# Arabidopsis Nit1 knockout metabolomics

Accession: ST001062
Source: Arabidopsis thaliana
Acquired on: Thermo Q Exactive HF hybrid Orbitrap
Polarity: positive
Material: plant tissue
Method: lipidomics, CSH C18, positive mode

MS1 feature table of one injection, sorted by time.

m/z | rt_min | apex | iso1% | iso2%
851.4696 | 3.41 | 4.6e5 | 51 | -
427.3574 | 3.41 | 4.3e5 | - | -
141.0006 | 3.42 | 3.9e6 | - | -
411.7862 | 3.42 | 9.5e5 | 53 | -
216.0948 | 3.42 | 9.2e5 | - | -
434.8067 | 3.42 | 7.6e5 | 44 | -
830.5103 | 3.42 | 7.1e5 | 56 | -
214.1056 | 3.42 | 5.8e5 | - | -
566.4635 | 3.42 | 4.7e5 | - | -
312.3265 | 3.42 | 4.5e5 | - | -
462.3432 | 3.43 | 2.4e6 | 21 | -
773.5529 | 3.43 | 1.3e6 | - | -
442.8044 | 3.43 | 7.8e5 | 64 | -
850.5958 | 3.44 | 1.5e6 | 58 | -
587.4675 | 3.44 | 8.9e5 | 41 | -
730.4672 | 3.44 | 7.0e5 | 50 | -
533.4145 | 3.44 | 3.7e6 | 46 | 7
137.8536 | 3.44 | 3.4e6 | - | -
459.3623 | 3.44 | 3.2e6 | 29 | -
784.5582 | 3.44 | 2.5e6 | 45 | -
137.8570 | 3.44 | 2.4e6 | - | -
307.2424 | 3.44 | 2.1e6 | 29 | -
788.5449 | 3.44 | 2.0e6 | 35 | -
549.4107 | 3.44 | 1.8e6 | 49 | -
345.2582 | 3.44 | 1.5e6 | - | -
138.1044 | 3.44 | 1.5e6 | - | -
429.3157 | 3.44 | 1.4e6 | - | -
175.1483 | 3.44 | 1.1e6 | - | -
1120.8563 | 3.44 | 1.1e6 | - | -
138.1078 | 3.44 | 1.1e6 | - | -
1119.8533 | 3.44 | 9.5e5 | - | -
471.3629 | 3.44 | 8.1e5 | 24 | -
346.2616 | 3.44 | 6.3e5 | - | -
321.2578 | 3.44 | 5.8e5 | - | -
128.0621 | 3.44 | 5.6e5 | - | -
333.2580 | 3.44 | 5.1e5 | - | -
193.1590 | 3.44 | 5.0e5 | - | -
267.2111 | 3.44 | 4.7e5 | - | -
133.1012 | 3.44 | 4.3e5 | - | -
167.0340 | 3.45 | 2.2e6 | - | -
591.9199 | 3.45 | 2.0e6 | 8 | -
261.1488 | 3.45 | 1.3e6 | - | -
121.0286 | 3.45 | 1.2e6 | - | -
209.0810 | 3.45 | 8.9e5 | - | -
145.1013 | 3.45 | 5.1e5 | - | -
135.1169 | 3.45 | 4.8e5 | - | -
219.1745 | 3.45 | 4.3e5 | - | -
492.4046 | 3.46 | 2.3e6 | 25 | -
875.6322 | 3.46 | 1.2e6 | 165 | -
435.3223 | 3.46 | 1.1e6 | 31 | -
627.4769 | 3.46 | 1.0e6 | 63 | -
191.0705 | 3.46 | 8.8e5 | - | -
464.3734 | 3.46 | 7.7e5 | - | -
242.1209 | 3.46 | 5.8e5 | - | -
459.3221 | 3.46 | 4.4e5 | - | -
770.5337 | 3.47 | 3.8e6 | 35 | -
772.5494 | 3.47 | 3.7e6 | 48 | -
834.5266 | 3.47 | 2.5e6 | 45 | -
794.5336 | 3.47 | 2.4e6 | 47 | -
424.7941 | 3.47 | 1.9e6 | 54 | -
817.4717 | 3.47 | 1.5e6 | - | -
822.5657 | 3.47 | 1.4e6 | 52 | -
341.2845 | 3.47 | 1.2e6 | - | -
644.4298 | 3.47 | 1.0e6 | - | -
792.5176 | 3.47 | 9.8e5 | - | -
787.4982 | 3.47 | 9.4e5 | - | -
823.5192 | 3.47 | 9.0e5 | 19 | -
799.4994 | 3.47 | 6.9e5 | - | -
953.5807 | 3.47 | 5.7e5 | - | -
141.0700 | 3.47 | 4.5e5 | - | -
429.2406 | 3.47 | 4.2e5 | - | -
416.3738 | 3.47 | 2.9e6 | 31 | -
798.5636 | 3.47 | 2.8e6 | 44 | 20
848.5809 | 3.47 | 2.7e6 | 51 | -
458.4205 | 3.47 | 1.9e6 | - | -
259.1907 | 3.47 | 1.5e6 | - | -
354.3369 | 3.47 | 1.3e6 | - | -
724.4924 | 3.47 | 9.9e5 | - | -
813.5101 | 3.47 | 9.3e5 | - | -
406.7757 | 3.47 | 9.1e5 | 46 | -
883.4630 | 3.47 | 8.4e5 | 47 | -
241.1800 | 3.47 | 6.4e5 | - | -
456.3691 | 3.47 | 4.3e5 | - | -
1060.0961 | 3.47 | 4.3e5 | - | -
194.1213 | 3.47 | 4.2e5 | - | -
219.0477 | 3.48 | 7.1e5 | - | -
824.5425 | 3.48 | 4.4e5 | - | -
348.3264 | 3.49 | 1.5e6 | - | -
214.0739 | 3.49 | 5.7e5 | - | -
441.7966 | 3.49 | 4.6e5 | 72 | -
855.5030 | 3.49 | 3.6e6 | - | -
782.5411 | 3.49 | 2.0e6 | 44 | -
486.4311 | 3.49 | 1.4e6 | 43 | -
814.5008 | 3.49 | 7.9e5 | - | -
762.5189 | 3.49 | 7.4e5 | - | -
421.7811 | 3.49 | 7.3e5 | 48 | -
774.5270 | 3.49 | 6.4e5 | - | -
568.2298 | 3.49 | 5.7e5 | - | -
775.5332 | 3.49 | 5.3e5 | - | -
826.5657 | 3.49 | 5.2e5 | - | -
214.1273 | 3.49 | 4.9e5 | - | -
614.4913 | 3.49 | 4.5e5 | - | -
613.4828 | 3.49 | 4.5e5 | - | -
796.5494 | 3.50 | 3.3e6 | 45 | -
861.4802 | 3.50 | 2.9e6 | 54 | -
443.3887 | 3.50 | 2.6e6 | 31 | -
877.4861 | 3.50 | 9.0e5 | 44 | -
754.5030 | 3.50 | 8.2e5 | 47 | -
712.4923 | 3.50 | 8.1e5 | 50 | -
413.7835 | 3.50 | 7.8e5 | 52 | -
451.3940 | 3.50 | 5.7e5 | 39 | -
780.5185 | 3.50 | 4.8e5 | 54 | -
746.4975 | 3.50 | 4.5e5 | - | -
425.3783 | 3.50 | 4.3e5 | 24 | -
782.4985 | 3.51 | 4.1e6 | 48 | 12
774.5651 | 3.51 | 4.0e6 | 51 | 11
468.4414 | 3.51 | 1.9e6 | 38 | -
593.4572 | 3.51 | 1.8e6 | 36 | -
806.5348 | 3.51 | 1.5e6 | 57 | -
688.5003 | 3.51 | 1.0e6 | 42 | -
584.4215 | 3.51 | 1.0e6 | - | -
765.4716 | 3.51 | 9.7e5 | 48 | -
306.2792 | 3.51 | 7.3e5 | - | -
298.3106 | 3.51 | 5.5e5 | - | -
760.4893 | 3.52 | 3.1e6 | 55 | 13
557.4206 | 3.52 | 2.4e6 | 37 | -
764.5326 | 3.52 | 1.2e6 | 60 | -
337.2741 | 3.52 | 9.4e5 | 26 | -
335.2583 | 3.52 | 9.0e5 | 33 | -
720.4975 | 3.52 | 7.5e5 | 36 | -
304.2637 | 3.52 | 7.4e5 | - | -
787.4531 | 3.52 | 6.9e5 | 64 | -
477.4093 | 3.52 | 6.1e5 | 32 | -
755.5360 | 3.52 | 5.8e5 | - | -
824.5806 | 3.52 | 5.3e5 | 45 | -
836.5841 | 3.52 | 4.8e5 | - | -
307.2272 | 3.52 | 4.8e5 | - | -
832.5707 | 3.52 | 2.0e6 | 58 | -
757.4290 | 3.52 | 5.7e5 | 40 | -
693.4560 | 3.52 | 4.3e5 | - | -
312.3263 | 3.53 | 9.6e5 | 28 | -
403.7705 | 3.53 | 6.9e5 | 45 | -
301.1412 | 3.54 | 2.8e6 | 22 | -
413.2665 | 3.54 | 2.4e6 | 24 | -
813.5129 | 3.54 | 2.1e6 | 49 | 17
368.4253 | 3.54 | 8.1e5 | 25 | -
780.4817 | 3.54 | 6.6e5 | 43 | -
789.5130 | 3.54 | 5.9e5 | - | -
819.4868 | 3.54 | 4.5e5 | - | -
409.3791 | 3.55 | 2.8e6 | 28 | -
479.3737 | 3.55 | 1.2e6 | 31 | -
187.6235 | 3.55 | 1.2e6 | - | -
770.5330 | 3.55 | 1.1e6 | 35 | -
187.8742 | 3.55 | 5.3e5 | - | -
884.6020 | 3.56 | 4.4e6 | 51 | 16
856.6069 | 3.56 | 2.0e6 | 53 | 10
947.5134 | 3.56 | 1.1e6 | - | -
772.5501 | 3.56 | 1.1e6 | 47 | -
834.5495 | 3.56 | 9.4e5 | 43 | -
187.6288 | 3.56 | 7.4e5 | - | -
800.5802 | 3.56 | 6.1e5 | 47 | -
421.3104 | 3.56 | 4.8e5 | - | -
420.7734 | 3.57 | 4.3e5 | - | -
231.6418 | 3.57 | 1.8e6 | 16 | -
335.2584 | 3.57 | 1.6e6 | 28 | -
307.2269 | 3.57 | 1.3e6 | - | -
231.6493 | 3.57 | 1.2e6 | - | -
567.4416 | 3.57 | 1.1e6 | - | -
231.8925 | 3.57 | 9.9e5 | - | -
954.6155 | 3.57 | 9.6e5 | 59 | -
461.3630 | 3.57 | 6.1e5 | - | -
231.9000 | 3.57 | 6.0e5 | - | -
754.4991 | 3.57 | 5.7e5 | - | -
747.5038 | 3.57 | 5.2e5 | - | -
828.5393 | 3.58 | 3.8e6 | 56 | 14
816.5395 | 3.58 | 1.2e6 | 45 | 9
782.5349 | 3.58 | 1.1e6 | 36 | -
187.0618 | 3.58 | 8.8e5 | - | -
297.2791 | 3.58 | 8.4e5 | 11 | -
788.5456 | 3.58 | 7.6e5 | - | -
232.8805 | 3.58 | 7.1e5 | - | -
800.5447 | 3.58 | 6.4e5 | 41 | -
948.5163 | 3.58 | 6.3e5 | - | -
494.3844 | 3.58 | 5.4e5 | 46 | -
762.5155 | 3.58 | 4.7e5 | - | -
448.4000 | 3.59 | 4.4e6 | 31 | 4
427.3575 | 3.59 | 4.3e6 | 32 | -
364.3577 | 3.59 | 1.6e6 | 27 | -
408.7734 | 3.59 | 1.0e6 | 51 | -
812.5801 | 3.59 | 5.1e5 | 38 | -
830.5913 | 3.60 | 3.4e6 | 50 | -
431.3735 | 3.60 | 2.6e6 | 29 | -
415.7993 | 3.60 | 4.9e5 | 58 | -
812.5062 | 3.60 | 1.2e6 | 66 | -
473.3185 | 3.60 | 1.2e6 | 29 | -
301.1413 | 3.61 | 2.6e6 | 17 | -
413.2666 | 3.61 | 2.0e6 | 29 | -
324.2173 | 3.61 | 2.0e6 | 22 | -
436.3425 | 3.61 | 1.6e6 | 27 | -
300.1449 | 3.61 | 1.1e6 | - | -
